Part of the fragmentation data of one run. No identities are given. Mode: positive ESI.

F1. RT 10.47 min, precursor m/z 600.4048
# ProductMz  Intensity
145.1009  11
163.1126  11
165.0895  50
181.1204  16
203.1429  32
221.1534  100
222.1561  16
247.1701  16
287.1986  13
299.2000  16
325.2184  11
340.2390  30
352.2383  15
440.2924  20

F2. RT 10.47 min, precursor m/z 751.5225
# ProductMz  Intensity
105.0703  14
147.1140  16
161.1299  15
175.1473  12
199.1431  11
231.2077  15
241.1917  16
242.1957  13
259.2071  82
260.2068  24
313.2727  100
314.2792  25
333.2395  51
589.4757  12

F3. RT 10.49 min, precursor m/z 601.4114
# ProductMz  Intensity
145.0992  13
147.0787  10
157.0998  12
159.1158  12
165.0901  51
181.1215  13
203.1422  31
221.1530  100
222.1570  14
247.1690  12
287.2001  14
340.2380  25
352.2392  13
440.2910  14

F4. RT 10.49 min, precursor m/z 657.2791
# ProductMz  Intensity
509.2513  23
510.2606  37
511.2704  36
537.2484  100
538.2557  53
553.2769  35
581.2762  67
582.2784  31
597.2705  85
598.2755  61
613.3023  98
614.3015  38
625.2663  76
626.2653  28

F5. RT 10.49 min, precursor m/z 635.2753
# ProductMz  Intensity
447.2100  4
474.2094  5
475.2161  8
487.2164  6
547.2730  7
548.2748  7
575.2661  58
576.2702  28
577.2678  4
589.2468  4
607.2849  21
608.2873  7
633.4547  5
635.2846  100

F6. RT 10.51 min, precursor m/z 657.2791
# ProductMz  Intensity
494.2625  25
510.2631  37
511.2664  43
521.2532  24
537.2498  94
538.2551  60
553.2766  40
581.2744  60
597.2693  93
598.2762  52
613.3023  100
614.3040  39
625.2647  63
626.2682  28

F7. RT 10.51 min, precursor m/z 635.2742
# ProductMz  Intensity
475.2034  8
487.2097  5
501.2265  4
547.2711  23
548.2763  7
575.1913  6
575.2656  100
576.2674  41
577.2727  4
579.2721  4
607.2911  18
608.2866  9

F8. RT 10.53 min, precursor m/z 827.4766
# ProductMz  Intensity
305.9817  15
331.1847  32
519.2961  100
520.2534  11
520.2969  23
531.2411  10
549.2625  33
703.3992  21
729.4043  14
730.4139  10
809.4772  47
810.4449  10
810.4893  18
825.4706  11

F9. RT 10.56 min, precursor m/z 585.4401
# ProductMz  Intensity
119.0845  33
133.1010  26
135.1142  26
145.0998  29
147.1149  27
159.1162  22
173.1341  22
187.1431  21
259.2071  21
307.2289  23
335.2585  32
558.0159  20
567.4374  23
585.4485  100

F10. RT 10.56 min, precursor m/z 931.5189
# ProductMz  Intensity
183.0605  15
275.1998  13
299.1688  11
311.0522  11
347.1023  15
491.2592  17
597.4152  14
653.3170  100
654.3215  28
655.3393  17
681.3450  51
682.3407  30
769.4833  13
770.4778  14

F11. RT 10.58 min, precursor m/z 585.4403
# ProductMz  Intensity
109.0988  61
121.1007  56
133.0989  100
135.1147  89
145.1004  61
147.1152  60
149.1322  55
159.1163  92
161.1307  55
173.1317  97
215.1798  57
307.2267  78
335.2592  81
567.4404  68

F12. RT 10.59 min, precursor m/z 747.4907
# ProductMz  Intensity
135.1147  23
147.1168  16
149.1318  23
159.1164  21
215.1790  22
259.2091  17
261.2231  28
307.2253  100
308.2304  20
313.2740  22
333.2395  17
335.2583  63
336.2609  16
585.4456  21

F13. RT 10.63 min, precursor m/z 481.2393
# ProductMz  Intensity
157.0122  44
169.0111  38
183.0309  41
185.0146  57
197.0148  43
199.0246  50
203.0235  55
204.9808  41
209.0065  62
225.0435  66
261.2281  40
283.2714  39
304.1195  52
425.1808  100

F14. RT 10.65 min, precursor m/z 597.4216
# ProductMz  Intensity
125.0582  15
145.0985  23
159.1170  16
163.1108  47
165.0910  30
175.1078  16
181.1202  100
182.1277  12
185.1321  13
221.1525  48
247.1662  13
251.1610  13
287.1960  12
312.3222  14

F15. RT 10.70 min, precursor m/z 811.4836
# ProductMz  Intensity
141.0433  5
184.0721  100
185.0764  19
193.1271  5
291.1893  6
315.1874  13
519.2926  33
520.2962  8
533.2702  11
685.5050  6
692.7997  5
695.5026  4
808.5209  5
809.5270  7

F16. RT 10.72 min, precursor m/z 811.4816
# ProductMz  Intensity
135.1148  7
161.1288  7
184.0732  84
185.0779  6
315.1935  46
316.2040  8
349.2393  7
519.2908  100
520.2921  34
521.2969  9
533.2715  49
534.2701  28
808.5360  22
809.5338  9

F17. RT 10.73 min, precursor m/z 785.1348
# ProductMz  Intensity
105.0710  10
109.0968  8
133.1012  7
145.1044  7
147.1142  9
163.1080  7
184.0722  100
185.1291  8
201.1633  9
219.1745  57
275.1996  21
335.2579  61
349.2379  16
609.4542  35

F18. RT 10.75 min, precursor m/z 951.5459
# ProductMz  Intensity
109.0692  22
241.0685  22
274.2712  28
318.1286  26
335.2622  21
519.2982  31
659.3633  44
695.3277  83
789.5001  19
811.5083  100
812.5035  45
812.5593  21

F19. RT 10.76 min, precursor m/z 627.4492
# ProductMz  Intensity
219.1740  84
275.1978  39
277.1778  20
335.2609  36
545.2496  16
546.2570  100
547.2613  59
574.2493  30
575.2459  26
606.2789  65
607.2831  33
624.0333  92
624.2900  46
625.2859  28

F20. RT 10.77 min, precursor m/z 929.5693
# ProductMz  Intensity
185.1315  6
219.1744  71
220.1808  14
257.1921  8
275.1981  81
276.2042  24
293.2127  6
313.2735  72
314.2763  23
349.2393  40
350.2336  8
587.4670  100
588.4698  43
589.4806  12

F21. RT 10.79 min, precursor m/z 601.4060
# ProductMz  Intensity
133.0995  11
145.0996  20
157.0994  13
159.1165  15
165.0901  52
181.1210  12
203.1420  24
221.1531  100
222.1564  19
247.1686  12
287.1992  14
340.2404  15
352.2374  12
440.2918  12

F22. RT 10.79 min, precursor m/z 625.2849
# ProductMz  Intensity
475.9936  5
477.9899  7
540.0056  16
545.2548  9
558.0165  5
605.2739  5
622.0293  100
623.0320  34
623.2845  4

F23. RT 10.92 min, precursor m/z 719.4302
# ProductMz  Intensity
137.0615  32
163.1089  10
184.0735  10
203.1785  16
231.1732  14
239.2393  7
249.1800  18
277.1781  100
278.1845  20
295.1858  10
313.2721  12
589.4433  60
590.4464  27
591.4509  8

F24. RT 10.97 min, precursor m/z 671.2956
# ProductMz  Intensity
509.2544  24
524.2744  40
525.2805  48
551.2646  87
552.2676  41
567.2914  34
595.2897  54
596.2928  24
611.2878  100
612.2931  45
627.3184  97
628.3196  44
639.2825  69
640.2923  26

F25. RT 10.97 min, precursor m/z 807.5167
# ProductMz  Intensity
113.0581  3
127.0355  3
146.9820  5
184.0725  52
186.0766  3
187.1541  3
304.2679  3
334.2132  3
337.2680  4
497.3063  10
519.2976  4
551.2726  9
805.5155  4
807.5217  100

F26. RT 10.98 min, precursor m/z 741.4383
# ProductMz  Intensity
184.0736  11
249.1471  17
277.1829  32
306.2753  23
335.1869  14
337.2743  10
351.2115  12
491.2601  40
571.4731  11
613.4516  12
628.4562  10
629.4390  100
630.4381  33
647.4368  11

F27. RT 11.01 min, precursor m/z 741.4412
# ProductMz  Intensity
127.0373  5
147.1193  5
149.1311  5
184.0736  5
203.0538  5
249.1829  5
277.1817  13
306.2754  6
307.2277  8
491.2600  100
492.2646  30
493.2634  10
629.4384  35
630.4395  11

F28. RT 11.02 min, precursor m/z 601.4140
# ProductMz  Intensity
133.1008  14
145.0986  15
147.1124  12
151.0742  13
157.0994  13
163.1114  12
165.0898  68
181.1227  12
203.1420  41
221.1540  100
222.1548  14
247.1689  12
287.1986  12
340.2413  17

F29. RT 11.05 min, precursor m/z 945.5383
# ProductMz  Intensity
382.3029  4
405.1193  5
568.9016  5
585.4232  6
667.3309  9
668.3303  5
681.3459  9
945.5505  100

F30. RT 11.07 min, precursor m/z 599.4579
# ProductMz  Intensity
105.0688  21
119.0850  23
121.0997  21
133.0987  23
143.0817  23
145.0998  22
159.1150  29
160.0888  37
165.0909  63
171.1163  20
181.1214  24
203.1425  37
221.1539  100
299.1988  22

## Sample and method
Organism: Homo sapiens and Solanum lycopersicum mixture
Acquired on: maXis
Serum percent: 0
Extract: 70/30 methanol/water, SPE Oasis HLB
Material: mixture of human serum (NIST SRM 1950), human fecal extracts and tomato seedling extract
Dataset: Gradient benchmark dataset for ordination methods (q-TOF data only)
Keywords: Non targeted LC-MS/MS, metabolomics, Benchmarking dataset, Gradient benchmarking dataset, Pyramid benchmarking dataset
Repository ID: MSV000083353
